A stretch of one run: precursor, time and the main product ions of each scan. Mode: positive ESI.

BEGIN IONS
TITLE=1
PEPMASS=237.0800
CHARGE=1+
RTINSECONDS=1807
116.9665 999
134.9768 113
152.9871 29
195.0333 826
237.0802 30
END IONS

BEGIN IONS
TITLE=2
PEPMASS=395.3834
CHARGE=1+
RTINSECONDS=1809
95.0844 374
97.1000 449
107.0844 35
109.0998 999
111.1155 554
121.0995 75
123.1153 755
125.0944 33
125.1309 221
127.1101 166
135.1147 77
137.1307 421
139.1461 38
149.1304 210
151.1461 509
163.1460 71
165.1616 196
167.1402 25
177.1615 73
179.1769 96
191.1766 198
193.1923 121
205.1931 27
207.2071 24
219.2087 21
233.2240 63
235.2393 39
359.3639 23
END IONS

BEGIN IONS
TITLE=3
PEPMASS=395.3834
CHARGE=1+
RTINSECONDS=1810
111.1335 327
123.0419 462
125.0451 262
127.0433 88
137.1337 363
139.0310 205
151.0878 596
153.1116 96
165.0909 414
177.1683 77
179.1359 189
191.0875 320
193.1230 513
207.1877 169
221.2710 111
233.1740 409
235.2644 210
249.1992 116
251.1859 117
261.2328 79
275.1827 165
321.3192 130
333.3159 97
335.3186 193
351.3034 189
359.3157 646
377.2232 999
378.1720 136
END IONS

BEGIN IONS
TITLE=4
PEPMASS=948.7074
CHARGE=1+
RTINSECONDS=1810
97.0999 133
103.1433 43
111.1156 82
117.0895 182
133.0841 999
177.1102 177
179.8879 52
195.0282 43
287.7774 49
316.7000 52
377.8577 48
429.6577 51
539.5367 55
571.4968 50
620.3798 49
664.2354 49
696.0978 65
END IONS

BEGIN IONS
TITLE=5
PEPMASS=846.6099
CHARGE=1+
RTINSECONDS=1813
281.0909 20
414.6662 21
427.3649 22
437.5058 29
506.4191 21
552.7578 22
564.4577 53
579.5782 23
661.7825 999
662.6632 34
671.5758 21
705.7651 42
728.2488 33
748.3590 29
759.6398 70
760.3938 24
761.5531 57
762.5521 34
786.4268 33
787.7491 68
790.6333 20
793.6401 25
828.6331 214
829.6643 59
837.7759 21
END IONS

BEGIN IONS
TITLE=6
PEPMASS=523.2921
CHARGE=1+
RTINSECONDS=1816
116.9878 98
193.0618 91
221.0441 108
297.1951 29
309.1183 72
325.1526 417
401.1856 999
401.7974 32
445.2946 27
505.2476 56
END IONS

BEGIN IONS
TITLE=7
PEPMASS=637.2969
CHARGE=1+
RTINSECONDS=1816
337.0191 71
393.0813 169
469.1117 47
525.1726 439
581.2350 999
637.2956 159
END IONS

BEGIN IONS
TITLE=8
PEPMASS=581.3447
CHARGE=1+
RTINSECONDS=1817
147.1148 59
184.0704 28
189.1605 20
239.0442 84
295.1049 32
320.2695 20
337.0185 343
393.0807 468
469.1109 227
525.1714 999
END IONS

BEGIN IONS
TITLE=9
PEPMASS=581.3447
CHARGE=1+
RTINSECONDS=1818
441.3596 23
468.5197 21
505.3967 23
520.6485 42
521.4312 34
522.2692 25
523.4607 24
525.1848 999
526.3349 195
536.4307 21
537.6285 23
562.5739 25
563.4774 137
564.4351 72
572.4455 70
END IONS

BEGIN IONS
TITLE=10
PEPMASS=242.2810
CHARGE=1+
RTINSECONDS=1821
121.0083 35
125.0271 43
149.1950 69
181.1694 59
182.2054 78
197.8413 37
200.0540 102
206.0222 200
207.1517 98
210.1866 51
214.2375 60
224.1448 751
225.0670 999
226.2758 57
242.2799 421
END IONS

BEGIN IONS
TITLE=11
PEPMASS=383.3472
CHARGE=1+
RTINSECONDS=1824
109.1035 999
127.0694 620
183.1389 25
228.8785 23
239.0895 29
259.3179 34
271.1515 31
281.3166 20
285.1745 23
295.1845 40
323.2159 62
325.2262 44
327.1298 85
340.0921 26
341.0824 36
355.1236 34
365.3057 921
366.3389 81
END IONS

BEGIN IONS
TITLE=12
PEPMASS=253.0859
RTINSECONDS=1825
95.0843 82
97.1004 30
98.9838 27
108.9251 412
109.0995 72
111.1147 35
116.9664 355
123.1150 33
126.9354 110
132.9609 163
137.0938 31
141.1274 29
150.9537 181
150.9712 44
168.9817 999
193.0000 184
195.0332 359
196.1656 34
197.1168 48
207.2085 54
211.0279 116
211.9091 45
217.1914 43
229.9201 663
235.0860 43
235.1646 75
235.2000 48
239.9154 179
END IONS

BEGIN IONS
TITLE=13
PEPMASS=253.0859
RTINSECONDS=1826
59.0743 223
97.0940 37
98.9616 32
109.1257 26
123.1156 62
125.1287 24
132.9229 27
135.1273 27
141.0451 25
151.0823 70
163.1357 46
169.0813 60
171.0934 28
175.0646 45
177.0397 63
189.2299 44
193.0403 521
194.9731 999
195.7809 54
197.0876 63
207.1873 57
209.1826 45
211.0823 810
217.2128 152
225.2254 58
234.0030 26
235.1366 967
236.1882 31
END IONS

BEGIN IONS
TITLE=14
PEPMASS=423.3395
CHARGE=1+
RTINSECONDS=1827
137.0224 60
195.1839 48
199.1432 33
217.1949 37
221.2281 31
289.1583 46
295.9010 41
311.1469 46
335.1558 50
337.9721 95
341.0279 58
346.8640 34
349.3521 80
361.3861 30
363.2095 142
365.0683 199
367.2988 193
377.3566 253
379.3972 57
380.4134 32
381.3529 31
382.1168 44
387.4438 129
388.2628 32
391.2251 63
405.3280 999
406.3947 370
414.7342 472
END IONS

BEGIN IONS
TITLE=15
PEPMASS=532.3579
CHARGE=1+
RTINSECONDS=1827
104.1058 69
120.9643 161
133.0839 59
150.9819 39
160.1955 38
191.1393 76
193.8538 38
194.9995 103
213.1215 75
218.2121 45
268.0009 44
314.9225 39
369.3311 494
416.8514 36
471.2779 188
473.2946 144
489.2875 999
END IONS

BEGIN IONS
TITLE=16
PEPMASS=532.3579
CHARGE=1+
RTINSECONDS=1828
207.0365 41
310.1430 46
331.2336 55
341.2327 35
377.2800 36
385.0374 39
393.1360 55
413.4880 42
427.2473 46
431.1540 57
447.3346 42
471.2593 929
472.2678 158
473.3380 165
474.3020 200
487.4912 118
488.5212 75
489.2828 824
490.4294 108
491.1170 38
497.4137 52
505.4303 39
514.3816 804
515.3964 999
516.5054 65
518.2674 48
521.5782 61
523.4479 39
END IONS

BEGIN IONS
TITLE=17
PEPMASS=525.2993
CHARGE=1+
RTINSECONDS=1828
91.0530 143
92.0565 43
104.1058 56
117.0683 999
118.0717 604
119.0748 89
184.0704 68
193.0991 20
194.1004 20
239.0436 143
337.0175 58
355.9245 28
413.0450 36
469.1106 454
END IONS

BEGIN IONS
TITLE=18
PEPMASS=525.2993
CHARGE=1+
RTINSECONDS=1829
117.0520 104
118.0124 60
193.1640 53
194.1375 94
195.1472 38
221.1374 71
222.1675 62
223.1253 26
248.1512 31
299.2448 29
310.3181 82
311.2806 55
324.3772 23
325.2058 158
326.1748 410
327.1983 310
401.2070 105
402.2593 652
403.2555 999
446.4065 25
447.3867 43
451.2691 22
465.1483 41
467.3156 32
469.1659 109
507.2296 154
508.3891 81
525.3011 115
END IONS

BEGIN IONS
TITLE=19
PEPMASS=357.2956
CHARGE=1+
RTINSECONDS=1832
115.0373 337
128.9520 28
227.9217 135
237.9170 49
265.9388 25
267.9639 335
279.9506 27
287.0026 49
298.8422 58
316.8534 999
317.8544 44
326.8486 271
END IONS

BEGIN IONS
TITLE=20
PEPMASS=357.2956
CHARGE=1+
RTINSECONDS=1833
113.1551 79
114.9873 355
132.9386 187
227.1558 192
245.1231 999
247.2218 26
259.1177 34
283.1527 34
297.1389 49
311.2383 23
314.9264 37
339.2077 201
340.2953 59
END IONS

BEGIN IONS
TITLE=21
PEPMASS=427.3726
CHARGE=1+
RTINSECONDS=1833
101.0584 479
109.0994 25
111.0425 999
129.0528 692
147.0630 57
269.2084 29
318.8516 20
324.3213 30
END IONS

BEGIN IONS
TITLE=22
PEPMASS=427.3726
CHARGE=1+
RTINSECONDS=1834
111.0210 32
128.9600 116
141.0960 20
269.1490 999
287.2065 248
367.1812 44
409.2592 74
410.2942 46
END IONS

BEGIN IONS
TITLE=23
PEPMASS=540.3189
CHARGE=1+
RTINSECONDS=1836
201.0867 40
267.1443 36
281.1222 61
327.1226 293
341.2287 64
366.7563 29
410.7091 32
437.3492 33
451.8065 35
455.2988 181
456.1677 44
458.5316 31
464.3758 35
477.4580 40
480.3388 87
481.1384 48
482.2077 74
483.0672 41
487.9588 58
495.8039 126
503.9117 38
505.5482 56
507.0930 136
522.2737 592
523.2923 999
524.1257 37
524.9793 38
531.8573 123
END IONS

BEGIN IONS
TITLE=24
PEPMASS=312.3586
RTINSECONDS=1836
200.1975 6
253.8864 18
256.2599 6
277.2767 7
295.2858 8
312.3582 999
END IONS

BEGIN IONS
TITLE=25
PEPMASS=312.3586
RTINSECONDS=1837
84.1110 37
111.1355 64
115.9547 32
135.0198 32
136.1768 33
138.9633 33
143.0931 78
182.1191 36
183.0666 72
200.1061 51
206.9397 48
224.0683 30
226.0050 42
227.1737 57
228.1851 36
238.1819 55
241.2288 31
246.1454 45
252.1647 110
253.1803 45
254.1112 83
265.9705 47
271.3184 71
276.3199 29
277.3409 458
285.0102 122
294.3442 609
295.2591 999
END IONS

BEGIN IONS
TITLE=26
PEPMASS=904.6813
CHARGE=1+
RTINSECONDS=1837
97.1000 87
106.0118 21
111.1151 48
117.0893 142
131.0682 72
133.0840 999
135.0997 33
148.8576 23
177.1096 233
184.0702 87
300.1467 23
458.1635 23
469.7623 22
550.3947 22
707.7559 22
717.6444 25
817.5609 35
END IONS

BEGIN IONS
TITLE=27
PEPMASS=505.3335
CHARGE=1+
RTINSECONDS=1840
257.1531 71
263.2875 46
283.0925 53
311.3721 47
329.1637 81
343.0972 49
361.3015 47
364.2295 64
405.1910 52
417.9135 95
420.9712 102
423.4889 59
429.2401 87
431.4605 47
443.7173 47
445.2463 179
446.0835 53
447.3235 130
459.4412 192
460.4002 61
461.3995 102
469.1295 68
473.3490 64
487.3412 730
488.3163 999
489.1952 235
489.8510 102
496.7200 610
END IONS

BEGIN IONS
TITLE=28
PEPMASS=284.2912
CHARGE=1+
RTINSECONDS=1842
113.0218 34
124.8608 24
128.0839 21
158.0964 40
175.0133 77
186.1998 30
210.2234 32
211.0736 61
214.1408 221
221.1793 90
223.9652 186
226.2567 36
228.2678 64
229.0315 35
238.1774 61
239.2662 80
241.0660 32
242.2578 284
248.2608 260
249.3026 63
252.2607 47
266.2862 999
267.1871 565
END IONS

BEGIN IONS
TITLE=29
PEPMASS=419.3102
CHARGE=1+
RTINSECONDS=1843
127.1681 559
149.0625 139
167.0265 37
193.1485 22
195.0919 110
221.1652 47
231.1114 25
265.2459 45
275.1151 999
289.2962 38
293.2428 351
297.2805 84
333.9742 37
337.2533 64
357.4037 22
359.1586 72
361.0276 30
363.3392 76
376.1669 39
392.4163 43
401.3633 351
402.3136 113
409.9364 39
411.1517 39
END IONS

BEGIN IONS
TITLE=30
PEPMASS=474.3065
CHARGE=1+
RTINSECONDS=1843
306.1208 102
325.3059 480
362.1832 999
418.2465 366
474.3060 35
END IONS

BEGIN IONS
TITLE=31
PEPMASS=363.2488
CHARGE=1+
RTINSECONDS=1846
91.0423 55
95.0837 82
98.1080 54
99.9707 57
109.0993 78
119.0844 67
149.0212 999
168.8678 60
211.9137 58
231.9213 82
271.9622 100
307.1273 130
322.8476 342
332.8417 106
345.3137 100
END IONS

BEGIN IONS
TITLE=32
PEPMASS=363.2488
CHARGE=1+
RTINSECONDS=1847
99.1077 211
113.0765 33
149.0658 154
195.1418 27
245.7279 33
247.0277 999
265.1317 180
302.9839 44
305.1111 42
307.1212 23
317.1499 27
345.2724 200
346.0487 24
END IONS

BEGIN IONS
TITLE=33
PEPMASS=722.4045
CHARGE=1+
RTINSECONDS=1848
184.0705 30
191.1402 22
213.1217 190
532.2700 490
722.4032 999
END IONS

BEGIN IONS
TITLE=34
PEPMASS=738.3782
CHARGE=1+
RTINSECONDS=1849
184.0710 14
229.0956 44
504.2041 8
505.2047 7
532.2211 11
533.2374 14
545.2407 12
546.2459 16
548.2426 109
694.3350 65
695.3387 240
738.3770 999
END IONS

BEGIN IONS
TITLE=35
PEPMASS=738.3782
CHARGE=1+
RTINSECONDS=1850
229.0870 47
545.2753 40
546.3658 35
547.3188 24
548.2709 915
549.1741 44
550.4649 26
679.5193 22
680.3317 26
681.5068 52
682.4017 47
694.3796 979
695.4746 999
720.3129 106
721.6224 22
723.3795 31
END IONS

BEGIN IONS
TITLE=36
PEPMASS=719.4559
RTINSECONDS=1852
124.9978 26
135.0784 79
136.0814 42
149.0936 36
150.0964 22
184.0704 999
185.0738 99
191.1400 360
192.1434 263
193.1467 47
282.1012 47
500.2683 20
530.2522 21
END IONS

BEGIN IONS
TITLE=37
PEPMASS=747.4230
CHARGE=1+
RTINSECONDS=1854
183.9539 999
184.9924 35
191.0450 37
353.3569 21
463.4140 29
473.3865 25
492.2601 20
547.3499 57
548.2866 48
556.5161 23
605.3988 28
606.6507 26
645.4586 80
646.3772 33
649.5095 56
662.1307 25
674.1533 34
687.4558 37
688.5808 22
700.5950 37
701.3978 76
702.4238 81
703.5784 32
728.8065 42
729.5371 132
730.4829 40
END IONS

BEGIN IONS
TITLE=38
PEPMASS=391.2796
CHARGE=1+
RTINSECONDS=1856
71.0609 62
113.0422 243
148.9665 699
167.0488 189
251.1592 21
261.0033 224
279.1041 999
373.1879 67
374.2116 24
END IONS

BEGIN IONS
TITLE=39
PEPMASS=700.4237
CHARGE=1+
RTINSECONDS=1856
119.9294 26
135.0778 37
154.8874 26
154.8940 31
180.8261 28
184.0703 161
191.1394 112
192.1423 47
219.1702 57
264.0915 237
292.1669 30
468.6686 38
482.2546 343
552.5514 32
682.0331 35
700.4217 999
END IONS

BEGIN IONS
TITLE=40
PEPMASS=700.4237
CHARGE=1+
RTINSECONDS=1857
191.0858 328
264.0282 95
269.2611 44
297.2766 50
325.2491 69
369.3972 54
410.1504 366
472.5120 39
482.2521 759
510.3415 47
526.1221 70
532.2351 210
562.8853 44
580.5260 46
588.3524 481
602.8076 47
636.4974 59
638.3431 52
639.7061 63
640.5787 72
641.6717 85
642.6504 121
644.4117 999
656.1494 74
664.3447 63
682.5121 224
683.6082 165
684.5187 77
END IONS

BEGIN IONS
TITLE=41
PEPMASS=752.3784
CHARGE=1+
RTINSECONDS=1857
184.0710 9
191.1402 15
213.1217 37
245.1112 30
340.1221 15
477.2664 9
530.2546 114
546.2494 19
548.2651 17
562.2438 431
652.2895 16
694.3361 18
695.3074 35
709.3575 30
752.3770 999
END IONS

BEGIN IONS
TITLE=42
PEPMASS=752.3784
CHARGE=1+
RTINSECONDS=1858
340.1424 24
477.2905 54
530.2814 723
546.3356 96
548.2614 27
562.2687 999
563.2872 115
694.2084 51
695.3561 105
696.4169 61
708.4076 60
709.4060 131
724.4835 22
734.5007 33
735.4761 47
737.4285 51
END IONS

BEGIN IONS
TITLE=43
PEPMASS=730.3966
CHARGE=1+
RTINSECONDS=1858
109.0995 85
135.0786 168
137.0941 43
149.0940 39
151.0731 161
155.1045 41
159.1114 31
163.1091 29
163.1469 37
165.0881 46
177.1246 290
179.1401 33
184.0705 736
185.1499 50
189.1233 59
191.1401 999
205.1192 543
207.1346 448
339.2836 112
367.3153 29
383.2373 111
461.3063 36
496.2740 76
511.2528 37
524.2671 84
578.3824 27
687.2800 33
730.3962 73
END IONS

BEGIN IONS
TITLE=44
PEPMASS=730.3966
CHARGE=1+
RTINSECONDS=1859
184.0764 68
207.1211 106
267.2065 53
339.3496 46
383.3493 94
496.3158 485
515.3728 44
522.3000 54
524.3771 280
540.2753 125
589.5873 173
609.3452 46
618.3464 106
626.4631 43
629.4402 46
631.6938 45
645.3190 111
646.4365 76
669.9863 61
671.1595 77
674.4160 999
675.3585 63
694.3713 56
702.3729 524
711.5323 49
712.5651 190
713.5825 117
721.9165 58
END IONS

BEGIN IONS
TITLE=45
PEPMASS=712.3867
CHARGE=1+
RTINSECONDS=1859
121.0989 31
135.0786 318
135.1141 30
149.0941 145
149.1306 23
163.1458 116
175.1092 32
177.1249 164
184.0717 32
189.1252 30
191.1402 999
203.1038 130
205.1196 85
232.1293 37
283.0107 21
311.2897 32
494.2641 32
522.2502 60
545.3217 21
END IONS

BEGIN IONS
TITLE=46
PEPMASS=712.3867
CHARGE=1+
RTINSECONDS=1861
175.1042 31
191.1414 50
203.0186 51
205.0567 36
311.3698 35
470.2354 27
479.1939 34
504.2609 33
508.4254 48
522.3817 180
524.3715 27
591.6033 41
592.5543 31
599.4606 33
600.4111 196
626.9359 52
628.0806 82
630.4734 39
653.3831 66
656.4014 349
661.9843 35
667.2048 29
676.5521 39
677.1862 35
684.4631 999
685.1523 37
685.7853 33
694.6967 107
END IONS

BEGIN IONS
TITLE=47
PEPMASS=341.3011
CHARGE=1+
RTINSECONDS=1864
95.0844 101
97.1000 50
103.0741 14
109.0999 73
111.1155 29
117.0895 6
123.1153 45
125.1309 6
137.1306 18
151.1459 8
187.1667 5
201.1817 5
249.2543 9
267.2645 25
285.2751 101
341.3007 999
END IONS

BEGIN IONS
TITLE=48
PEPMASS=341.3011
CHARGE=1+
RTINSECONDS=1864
81.0716 121
83.0841 81
95.0642 188
97.1312 186
99.0027 29
109.0628 158
111.0439 144
123.0349 186
125.1072 57
137.0558 110
139.1035 26
151.1711 83
165.1247 52
179.0813 39
193.2312 34
249.2528 127
265.2368 31
267.2148 622
285.2709 999
323.2366 96
END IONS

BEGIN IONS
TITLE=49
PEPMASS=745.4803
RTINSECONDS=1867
124.9983 24
135.0786 99
149.0939 49
163.1460 34
184.0706 999
185.0742 60
191.1401 639
554.2512 87
555.2550 161
END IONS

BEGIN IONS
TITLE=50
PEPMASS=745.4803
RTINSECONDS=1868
184.0391 532
191.0466 612
307.3520 40
325.3187 45
410.1810 258
463.3202 45
508.2081 89
531.6296 55
532.2683 254
554.3386 237
555.3414 528
559.5884 86
587.5347 45
588.4142 153
604.6027 81
643.4515 41
644.3948 999
656.6876 41
657.5319 65
660.2489 139
685.3529 80
686.5844 62
699.5262 60
700.3660 906
701.7839 77
726.8141 60
727.5358 181
728.3024 77
END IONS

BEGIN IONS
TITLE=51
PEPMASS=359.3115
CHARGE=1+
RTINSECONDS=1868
91.0530 34
95.0845 21
211.9104 22
227.9220 85
229.9200 137
237.9194 29
239.9151 25
267.9641 86
268.2959 54
269.9621 227
278.8112 44
300.8395 45
318.8517 999
319.8566 45
328.8472 235
END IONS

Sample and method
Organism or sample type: Homo sapiens
Acquired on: LTQ Orbitrap Velos
Preparation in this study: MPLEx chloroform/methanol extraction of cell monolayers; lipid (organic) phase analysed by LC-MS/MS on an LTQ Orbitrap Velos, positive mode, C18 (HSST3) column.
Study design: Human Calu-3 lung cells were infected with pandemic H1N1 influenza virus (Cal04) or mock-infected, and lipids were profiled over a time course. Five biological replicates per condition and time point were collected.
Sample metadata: strain: Calu-3; material: cultured lung cells, lipid extract; method: lipidomics LC-MS/MS, positive mode, C18 column, LTQ Orbitrap Velos; extract: MPLEx chloroform/methanol, organic phase (lipids); time: 48 h; treatment: pandemic H1N1 influenza virus (Cal04)
Data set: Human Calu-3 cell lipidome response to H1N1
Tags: omics, lipidomics, H7N9
